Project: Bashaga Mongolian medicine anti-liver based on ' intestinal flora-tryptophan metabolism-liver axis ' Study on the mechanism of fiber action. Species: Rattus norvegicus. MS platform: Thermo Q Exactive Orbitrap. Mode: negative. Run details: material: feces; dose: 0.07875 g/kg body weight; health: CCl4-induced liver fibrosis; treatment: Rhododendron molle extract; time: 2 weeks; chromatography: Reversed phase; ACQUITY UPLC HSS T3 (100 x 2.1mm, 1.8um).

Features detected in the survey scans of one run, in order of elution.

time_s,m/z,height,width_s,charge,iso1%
695,399.1843,2.4e5,6,-,-
695,490.1512,2.0e5,8,-,-
695,381.1737,1.6e5,11,-,-
695,497.2937,1.6e5,17,1,42
695,435.3477,1.0e5,11,-,-
695,186.9105,8.1e4,53,-,-
695,245.0024,7.9e4,28,-,-
695,355.3219,6.8e4,15,-,-
695,763.5374,6.6e4,15,-,-
697,467.2834,4.0e5,11,-,-
697,134.8638,3.9e5,30,-,-
697,138.8889,2.8e5,21,-,-
697,136.8620,2.5e5,30,-,-
697,194.9050,2.5e5,8,-,-
697,528.2419,2.3e5,11,1,44
697,119.9457,2.1e5,15,-,-
697,691.3880,1.4e5,11,-,-
697,598.5156,1.3e5,17,-,-
697,295.2275,1.1e5,8,-,-
697,167.8357,1.0e5,13,-,-
697,169.8331,1.0e5,21,-,-
697,234.7904,1.0e5,11,-,-
697,232.7928,8.8e4,17,-,-
697,631.5253,8.3e4,8,-,-
697,134.9348,6.6e4,17,-,-
697,236.7879,2.7e4,15,-,-
699,353.1637,4.0e5,8,-,-
699,494.2577,4.0e5,8,1,43
699,236.8166,3.0e5,28,-,-
699,428.3167,2.8e5,13,1,23
699,411.3842,2.4e5,32,-,-
699,513.0420,2.0e5,6,-,-
699,545.2934,1.7e5,17,-,-
699,178.8426,1.7e5,83,-,-
699,643.5257,1.7e5,8,-,-
699,216.9441,1.4e5,11,-,-
699,150.8885,1.3e5,13,-,-
699,177.9076,1.2e5,17,-,-
699,546.2959,1.1e5,11,-,-
699,590.4497,1.0e5,23,-,-
699,270.7782,8.6e4,15,-,-
699,171.8306,8.2e4,11,-,-
699,180.9994,8.1e4,8,-,-
699,232.8251,8.1e4,21,-,-
699,152.8855,3.7e4,19,-,-
699,237.8167,3.5e4,45,-,-
699,757.6297,3.4e4,8,-,-
701,117.9238,5.1e5,81,-,-
701,142.9278,5.0e5,96,-,-
701,439.3791,5.0e5,17,1,25
701,394.3324,4.6e5,15,-,-
701,146.9207,3.1e5,23,-,-
701,115.9153,3.0e5,60,-,-
701,216.8798,2.7e5,17,-,-
701,507.3144,2.6e5,28,-,-
701,235.8196,1.9e5,23,-,-
701,569.2861,1.8e5,13,-,-
701,178.8393,1.3e5,11,-,-
701,523.0707,1.3e5,13,-,-
701,158.9381,7.8e4,13,-,-
701,479.3099,4.9e4,13,-,-
701,195.8102,3.4e4,21,-,-
703,115.9228,2.5e5,45,-,-
703,155.8646,1.0e5,30,-,-
703,483.2419,6.9e4,17,-,-
706,465.3580,4.2e5,11,-,-
706,153.8675,2.4e5,26,-,-
706,253.7937,1.9e5,23,-,-
706,455.3298,1.8e5,6,-,-
706,199.8503,1.4e5,34,-,-
706,202.8566,1.2e5,45,-,-
706,255.7907,1.2e5,17,-,-
706,456.8387,8.9e4,15,-,-
706,286.8835,6.9e4,30,-,-
708,327.2538,4.2e5,19,1,19
708,482.3484,3.8e5,11,1,26
708,457.3286,2.1e5,15,-,-
708,519.2781,2.0e5,11,-,-
708,194.8548,9.1e4,11,-,-
708,499.3637,8.9e4,8,-,-
708,102.9365,8.0e4,34,-,-
708,220.8725,6.0e4,49,-,-
708,764.9007,5.9e4,45,-,-
710,102.9306,3.6e5,81,-,-
710,115.9155,3.3e5,49,-,-
710,321.2103,1.7e5,70,-,-
710,145.9256,1.2e5,77,-,-
712,379.1793,4.4e5,13,-,-
712,467.2834,2.5e5,15,-,-
712,148.9691,2.0e5,15,-,-
712,481.2988,1.7e5,8,-,-
712,495.3145,1.4e5,6,-,-
712,167.9308,1.3e5,15,-,-
712,365.2364,1.3e5,17,-,-
712,455.3533,1.1e5,8,-,-
712,691.3864,1.1e5,8,-,-
712,116.9315,1.0e5,38,-,-
712,699.5883,9.6e4,17,-,-
712,128.9273,8.9e4,15,-,-
712,671.5566,8.7e4,11,-,-
712,449.2939,7.9e4,30,-,-
712,100.9246,7.7e4,34,-,-
712,115.9119,7.0e4,17,-,-
712,153.0043,6.5e4,6,-,-
714,521.2573,4.1e5,9,1,36
714,573.4521,2.2e5,26,1,42
714,631.5261,2.1e5,13,1,50
714,115.8856,1.5e5,30,-,-
714,340.2030,1.4e5,11,-,-
714,130.9278,1.3e5,30,-,-
714,146.9265,1.2e5,66,-,-
714,134.8989,1.2e5,15,-,-
714,231.9314,1.1e5,11,-,-
714,397.3683,9.4e4,13,-,-
714,549.0861,8.8e4,11,-,-
714,147.9618,8.0e4,15,-,-
714,204.9312,7.6e4,38,-,-
714,523.3093,7.5e4,34,-,-
714,144.9165,5.9e4,26,-,-
714,300.0570,3.7e4,11,-,-
714,727.6203,3.3e4,15,-,-
714,717.5975,3.3e4,17,-,-
714,115.9327,3.1e4,38,-,-
716,121.0282,2.9e5,28,-,-
716,133.9224,2.4e5,90,-,-
716,264.9445,2.0e5,30,-,-
716,248.9215,1.8e5,36,-,-
716,188.9488,1.6e5,23,-,-
716,218.8760,1.5e5,30,-,-
716,115.9525,1.3e5,53,-,-
716,196.8526,1.1e5,11,-,-
716,259.9501,1.0e5,13,-,-
716,202.9282,9.3e4,30,-,-
716,180.8398,9.2e4,32,-,-
716,187.9410,9.1e4,11,-,-
716,115.9289,5.4e4,15,-,-
716,779.5622,3.8e4,9,-,-
716,174.9330,2.6e4,19,-,-
716,209.0661,2.6e4,13,-,-
718,137.0093,3.0e5,47,-,-
718,356.0470,2.1e5,13,-,-
718,328.0521,2.1e5,13,-,-
718,525.3250,1.9e5,15,1,19
718,400.1473,1.2e5,11,-,-
718,367.9182,1.1e5,9,-,-
718,136.0253,9.4e4,19,-,-
718,193.0862,9.3e4,15,-,-
718,136.9732,8.8e4,17,-,-
718,134.9206,7.2e4,21,-,-
718,115.9265,6.4e4,36,-,-
718,124.9537,4.3e4,23,-,-
718,116.8933,3.8e4,34,-,-
718,115.9062,3.2e4,19,-,-
720,142.9228,6.9e4,26,-,-
725,407.1891,1.3e5,15,-,-
725,656.4735,1.1e5,15,-,-
725,692.3904,2.9e4,21,-,-
727,593.4786,3.3e5,11,1,46
727,477.3253,2.3e5,49,1,41
727,394.1514,2.2e5,17,1,12
727,517.0566,2.0e5,9,-,-
727,515.0598,1.8e5,9,-,-
727,369.1738,1.6e5,19,-,-
727,146.9207,1.6e5,39,-,-
727,654.4579,1.4e5,34,-,-
727,115.9535,1.0e5,17,-,-
727,475.3425,9.8e4,13,-,-
727,177.9076,8.5e4,26,-,-
727,479.1288,6.4e4,11,-,-
727,557.3146,5.7e4,19,-,-
727,377.1616,3.1e4,21,-,-
729,594.9674,5.2e4,11,-,-
729,676.4395,4.9e4,11,-,-
731,519.2406,7.2e4,17,-,-
731,564.1059,3.9e4,21,-,-
733,397.3321,4.7e5,11,1,31
733,614.9520,1.3e5,26,-,-
733,643.5254,1.2e5,13,-,-
733,645.5050,6.1e4,11,-,-
733,149.9966,2.8e4,17,-,-
735,141.9226,5.3e5,73,-,-
735,497.2578,3.9e5,11,1,26
735,499.3100,2.8e5,26,1,31
735,904.8532,2.2e5,11,1,25
735,902.8565,1.6e5,11,-,-
735,908.8480,1.5e5,11,-,-
735,383.1895,1.1e5,13,-,-
735,271.2279,9.1e4,9,-,-
735,910.8445,8.3e4,11,-,-
735,589.4786,7.1e4,9,-,-
735,163.9168,7.0e4,21,-,-
735,571.4363,5.5e4,21,-,-
738,575.4641,3.2e5,15,1,39
738,423.3476,8.1e4,13,-,-
738,558.4738,7.4e4,6,-,-
738,146.9707,6.0e4,17,-,-
738,629.5103,5.6e4,13,-,-
738,584.2869,4.6e4,24,-,-
740,521.2576,1.1e5,17,-,-
740,147.9690,4.8e4,17,-,-
744,519.3721,9.7e4,45,-,-
744,890.8555,9.0e4,11,-,-
744,369.3371,8.9e4,17,-,-
744,550.2815,7.8e4,58,-,-
744,888.8568,6.6e4,13,-,-
744,507.4419,5.0e4,15,-,-
744,356.9566,3.9e4,21,-,-
744,106.0398,3.6e4,28,-,-
746,224.8030,1.4e5,41,-,-
746,669.3101,1.1e5,6,-,-
746,268.7788,1.0e5,32,-,-
746,123.9008,7.4e4,28,-,-
746,316.7391,5.2e4,21,-,-
748,366.9398,3.3e5,17,-,-
748,558.9243,2.0e5,17,-,-
748,163.9072,8.1e4,15,-,-
748,200.9540,7.6e4,19,-,-
748,527.3041,7.4e4,15,-,-
748,180.9994,4.2e4,28,-,-
748,676.4380,4.0e4,19,-,-
750,704.5204,1.1e5,7,-,-
750,368.9370,1.1e5,17,-,-
750,679.3509,1.1e5,19,-,-
750,560.9215,9.9e4,9,-,-
750,226.8007,9.5e4,24,-,-
750,360.7145,8.0e4,28,-,-
750,362.7142,7.8e4,24,-,-
750,146.9707,6.6e4,26,-,-
750,249.9198,4.5e4,9,-,-
750,211.0254,4.3e4,19,-,-
750,537.8733,4.1e4,36,-,-
750,236.9789,3.9e4,28,-,-
753,718.5002,1.7e5,13,-,-
753,669.4562,6.7e4,11,-,-
753,303.8835,5.5e4,24,-,-
753,143.0352,3.3e4,32,-,-
755,297.2433,4.9e5,9,1,16
755,525.3253,1.5e5,19,-,-
755,505.2631,1.4e5,11,1,38
755,397.3687,1.1e5,21,1,41
755,471.2780,7.0e4,9,-,-
755,199.0253,5.1e4,28,-,-
755,726.6238,4.7e4,24,-,-
757,397.3321,2.1e5,11,-,-
757,589.4791,1.9e5,11,1,36
757,395.1890,1.4e5,9,-,-
757,132.0191,1.2e5,34,-,-
757,438.1775,8.2e4,21,-,-
757,744.6175,7.2e4,28,-,-
757,196.0256,6.5e4,36,-,-
757,107.0237,6.1e4,19,-,-
757,601.5154,4.8e4,15,-,-
757,187.9409,4.5e4,11,-,-
757,136.9689,3.4e4,28,-,-
757,149.9854,2.8e4,36,-,-
759,161.8836,1.5e5,68,-,-
759,107.9549,1.1e5,32,-,-
759,171.0302,6.5e4,19,-,-
759,124.9538,6.4e4,32,-,-
759,176.0456,4.8e4,19,-,-
761,423.3478,2.5e5,11,1,24
761,354.2036,1.5e5,19,-,-
761,511.2731,7.2e4,19,-,-
761,140.0243,5.9e4,28,-,-
761,390.9034,4.5e4,28,-,-
763,355.2849,1.5e5,6,-,-
763,121.9983,1.4e5,38,-,-
763,203.0203,1.3e5,36,-,-
763,199.9011,1.2e5,32,-,-
763,116.0241,9.4e4,39,-,-
763,146.0349,8.4e4,32,-,-
763,109.0030,7.9e4,15,-,-
763,150.9904,6.6e4,36,-,-
763,151.9976,5.2e4,36,-,-
765,218.9055,2.6e5,45,-,-
765,184.9140,1.4e5,17,-,-
765,535.2729,7.8e4,9,-,-
765,149.0094,7.1e4,11,-,-
765,218.8759,7.0e4,15,-,-
765,144.0192,6.5e4,30,-,-
765,245.9082,3.6e4,11,-,-
765,601.4790,2.8e4,24,-,-
768,193.0862,1.1e5,26,-,-
768,198.9035,9.7e4,23,-,-
768,580.9884,9.5e4,8,-,-
768,244.9031,7.2e4,38,-,-
768,283.0416,7.0e4,9,-,-
768,346.9302,5.7e4,15,-,-
768,190.9371,2.9e4,21,-,-
768,120.0190,2.7e4,11,-,-
768,136.0141,2.7e4,51,-,-
770,228.9041,1.0e5,21,-,-
770,243.9105,9.0e4,19,-,-
770,488.8803,4.9e4,15,-,-
772,297.9652,7.5e4,11,-,-
772,165.9156,7.4e4,13,-,-
774,580.9695,2.5e5,6,-,-
774,578.9723,2.4e5,9,-,-
776,240.9018,5.9e4,23,-,-
